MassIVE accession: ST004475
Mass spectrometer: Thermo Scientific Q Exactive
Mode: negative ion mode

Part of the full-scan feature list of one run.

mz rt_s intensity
118.927 530 3.9e4
337.001 530 3.7e4
174.992 530 2.8e5
180.924 530 1.6e5
323.029 530 1.6e5
300.049 530 5.4e4
613.140 531 6.8e4
182.922 531 4.6e4
218.006 532 1.5e5
156.945 532 4.2e4
141.070 533 2.1e5
100.926 533 8.3e4
156.999 533 5.0e4
141.071 533 3.1e5
228.932 533 5.1e4
256.996 533 4.7e4
144.916 534 7.5e4
187.905 534 7.0e4
83.049 534 4.6e4
97.931 534 4.3e4
85.029 535 3.1e5
111.009 535 1.6e5
123.858 535 4.4e4
125.855 535 3.5e4
571.068 536 4.5e4
565.048 537 3.8e5
587.030 537 4.7e4
217.108 537 3.7e4
252.486 538 6.3e4
165.019 540 2.2e5
141.071 540 2.1e5
132.982 540 6.0e4
205.072 542 1.3e5
140.964 542 2.2e5
175.061 543 1.2e5
175.025 543 1.1e5
198.954 543 4.6e4
161.046 543 2.6e5
96.976 545 1.3e5
98.972 545 1.8e5
189.040 545 7.9e4
131.035 546 2.7e5
115.004 546 2.0e5
123.027 546 1.3e5
191.056 547 8.7e4
304.061 547 7.2e4
297.107 547 6.4e4
410.563 547 4.7e4
354.061 548 4.5e4
118.023 548 4.4e4
148.033 549 3.8e4
205.035 550 9.7e4
177.040 550 7.2e4
196.976 552 6.7e4
166.975 552 2.5e5
448.004 552 1.3e5
83.001 552 4.7e4
159.894 552 4.7e4
78.959 553 2.5e5
235.046 553 5.3e4
160.893 553 4.9e4
95.980 553 3.7e4
259.022 553 2.5e5
265.043 553 3.9e4
121.032 555 6.2e4
136.863 555 3.7e4
76.970 555 3.6e4
148.906 556 1.2e5
162.893 556 6.2e4
168.043 556 4.5e4
156.999 557 8.6e4
505.979 557 2.3e5
252.988 558 8.0e4
527.960 558 4.1e4
179.038 559 2.6e5
141.071 560 2.2e5
148.906 560 1.0e5
322.045 560 4.9e4
260.976 561 7.8e4
282.958 561 4.7e4
164.021 561 4.6e4
162.931 561 3.6e4
159.939 561 3.1e5
289.010 561 2.0e5
156.945 561 5.6e4
142.925 561 5.3e4
298.931 561 5.0e4
181.947 561 3.5e4
194.906 562 2.3e5
161.914 562 1.0e5
338.066 562 9.7e4
337.040 563 3.3e5
117.929 563 3.0e5
136.892 563 1.3e5
293.997 563 1.1e5
216.020 563 9.6e4
161.936 563 8.8e4
336.044 563 7.7e4
434.864 563 4.8e4
161.009 563 4.2e4
